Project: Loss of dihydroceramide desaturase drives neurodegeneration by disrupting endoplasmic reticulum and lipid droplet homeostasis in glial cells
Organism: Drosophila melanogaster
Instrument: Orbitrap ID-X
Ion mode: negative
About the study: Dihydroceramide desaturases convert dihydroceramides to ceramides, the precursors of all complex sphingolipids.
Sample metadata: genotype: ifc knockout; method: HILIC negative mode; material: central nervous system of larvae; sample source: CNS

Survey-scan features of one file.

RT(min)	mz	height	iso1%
11.31	74.994	3.3e3	-
11.31	108.020	3.2e3	-
11.31	132.057	2.7e3	-
11.31	105.046	2.7e3	-
11.31	394.873	2.6e3	-
11.31	81.046	2.3e3	-
11.31	252.934	2.1e3	-
11.34	91.030	2.1e4	-
11.34	216.925	9.4e3	-
11.34	92.022	7.9e3	-
11.34	234.936	7.0e3	-
11.34	132.020	6.4e3	-
11.34	94.013	4.5e3	-
11.34	116.959	3.8e3	-
11.34	118.041	3.6e3	-
11.34	144.020	3.5e3	-
11.34	117.019	3.4e3	-
11.34	283.259	2.8e3	-
11.34	143.036	2.4e3	-
11.34	103.015	2.3e3	-
11.34	200.953	2.3e3	-
11.34	129.039	2.2e3	-
11.34	160.025	2.2e3	-
11.34	215.937	2.1e3	-
11.38	134.047	1.0e4	-
11.38	99.019	8.8e3	-
11.38	90.971	8.6e3	-
11.38	114.056	5.6e3	-
11.38	107.025	5.2e3	-
11.38	93.019	5.2e3	-
11.38	130.041	4.8e3	-
11.38	133.041	4.4e3	-
11.38	130.086	3.3e3	-
11.38	111.056	3.1e3	-
11.38	115.040	3.1e3	-
11.38	155.046	2.9e3	-
11.38	93.035	2.9e3	-
11.38	127.051	2.7e3	-
11.38	123.056	2.6e3	-
11.38	258.882	2.1e3	-
11.38	143.036	2.0e3	-
11.41	83.025	2.6e4	-
11.41	98.025	2.4e4	-
11.41	68.014	1.3e4	-
11.41	128.034	5.3e3	-
11.41	116.025	4.9e3	-
11.41	157.123	4.8e3	-
11.41	130.051	4.0e3	-
11.41	76.970	3.6e3	-
11.41	570.849	3.6e3	-
11.41	116.934	3.3e3	-
11.41	94.993	3.1e3	-
11.41	100.040	3.0e3	-
11.41	108.020	2.8e3	-
11.41	82.029	2.5e3	-
11.41	115.051	2.1e3	-
11.41	156.041	2.0e3	-
11.44	112.985	2.6e4	-
11.44	114.936	7.7e3	-
11.44	118.051	5.8e3	-
11.44	102.056	4.2e3	-
11.44	142.041	3.1e3	-
11.44	398.825	2.8e3	-
11.44	105.046	2.7e3	-
11.44	122.025	2.2e3	-
11.44	168.020	2.0e3	-
11.47	255.229	7.5e3	-
11.47	394.885	7.2e3	-
11.47	293.176	5.2e3	26
11.47	416.867	4.6e3	-
11.47	125.036	3.9e3	-
11.47	164.072	3.4e3	-
11.47	141.030	3.0e3	-
11.47	144.057	2.9e3	-
11.47	614.814	2.3e3	-
11.47	592.831	2.1e3	-
11.47	151.051	2.0e3	-
11.50	157.052	1.2e4	-
11.50	438.849	2.9e3	-
11.54	97.041	2.6e4	-
11.54	100.985	1.9e4	-
11.54	121.029	6.3e3	-
11.54	138.031	4.9e3	-
11.54	117.019	3.2e3	-
11.54	139.051	2.4e3	-
11.54	122.036	2.1e3	-
11.57	144.973	1.7e4	-
11.57	212.913	5.9e3	-
11.57	106.041	5.2e3	-
11.57	102.020	4.2e3	-
11.60	178.933	5.4e3	-
11.60	72.970	3.7e3	-
11.63	196.936	1.6e4	10
11.63	167.960	1.0e4	-
11.63	125.900	6.6e3	-
11.63	190.954	5.5e3	-
11.63	164.072	3.4e3	-
11.63	118.957	3.0e3	-
11.66	166.953	2.5e4	-
11.66	228.925	1.8e4	-
11.66	140.978	1.3e4	-
11.66	166.952	8.8e3	-
11.66	228.924	6.5e3	-
11.66	536.814	6.3e3	-
11.66	206.911	5.4e3	-
11.66	326.852	4.3e3	-
11.66	220.887	4.0e3	-
11.66	260.880	3.7e3	-
11.66	432.816	3.1e3	-
11.66	87.045	2.6e3	-
11.66	74.962	2.3e3	-
11.66	155.036	2.2e3	-
11.69	138.941	2.3e4	-
11.69	178.934	2.1e4	-
11.69	162.956	1.7e4	-
11.69	256.927	1.7e4	-
11.69	237.932	1.5e4	-
11.69	253.927	1.4e4	-
11.69	401.872	1.4e4	-
11.69	364.877	1.3e4	-
11.69	430.850	1.2e4	-
11.69	182.929	9.2e3	-
11.69	343.897	8.6e3	-
11.69	288.896	8.1e3	-
11.69	393.864	8.1e3	-
11.69	340.882	7.4e3	-
11.69	373.867	6.9e3	-
11.69	160.947	6.7e3	-
11.69	128.980	6.4e3	-
11.69	402.884	5.0e3	-
11.69	81.991	4.9e3	-
11.69	184.929	4.8e3	-
11.69	78.958	4.8e3	-
11.69	446.845	4.5e3	-
11.69	274.887	4.5e3	-
11.69	100.982	4.3e3	-
11.69	567.803	4.2e3	-
11.69	309.894	4.1e3	-
11.69	366.844	4.1e3	-
11.69	507.834	3.9e3	-
11.69	401.851	3.7e3	-
11.69	199.170	3.1e3	-
11.69	84.009	3.0e3	-
11.69	552.789	2.9e3	-
11.69	465.858	2.9e3	-
11.69	418.841	2.6e3	-
11.69	127.015	2.4e3	-
11.69	83.724	2.1e3	-
11.69	107.050	2.0e3	-
11.72	188.935	2.7e4	-
11.72	277.925	2.1e4	-
11.72	293.920	2.1e4	-
11.72	334.887	1.9e4	-
11.72	522.808	1.8e4	-
11.72	190.955	1.8e4	-
11.72	173.494	1.5e4	-
11.72	184.965	1.4e4	-
11.72	562.801	1.1e4	-
11.72	628.773	1.1e4	-
11.72	268.918	9.7e3	-
11.72	426.849	7.0e3	-
11.72	203.987	7.0e3	-
11.72	125.981	6.7e3	-
11.72	211.953	6.7e3	-
11.72	399.885	6.4e3	-
11.72	246.904	5.3e3	-
11.72	401.369	5.2e3	-
11.72	930.696	5.1e3	-
11.72	734.738	4.9e3	-
11.72	558.798	4.7e3	-
11.72	131.968	4.0e3	-
11.72	352.868	4.0e3	-
11.72	171.958	4.0e3	-
11.72	620.786	3.6e3	-
11.72	461.839	3.6e3	-
11.72	500.821	3.4e3	-
11.72	127.051	3.4e3	-
11.72	132.057	3.3e3	-
11.72	449.863	2.9e3	-
11.72	138.940	2.8e3	-
11.72	127.897	2.7e3	-
11.72	68.089	2.7e3	-
11.72	363.859	2.5e3	-
11.72	380.852	2.5e3	-
11.72	166.949	2.5e3	-
11.72	124.983	2.4e3	-
11.75	375.869	1.9e4	-
11.75	408.856	1.7e4	-
11.75	84.991	1.7e4	-
11.75	484.852	1.6e4	-
11.75	456.836	1.6e4	-
11.75	164.978	1.4e4	-
11.75	163.994	1.3e4	-
11.75	284.898	1.1e4	-
11.75	116.958	9.7e3	-
11.75	320.886	9.0e3	-
11.75	362.892	8.4e3	-
11.75	373.868	7.4e3	-
11.75	628.766	6.7e3	-
11.75	559.816	6.4e3	-
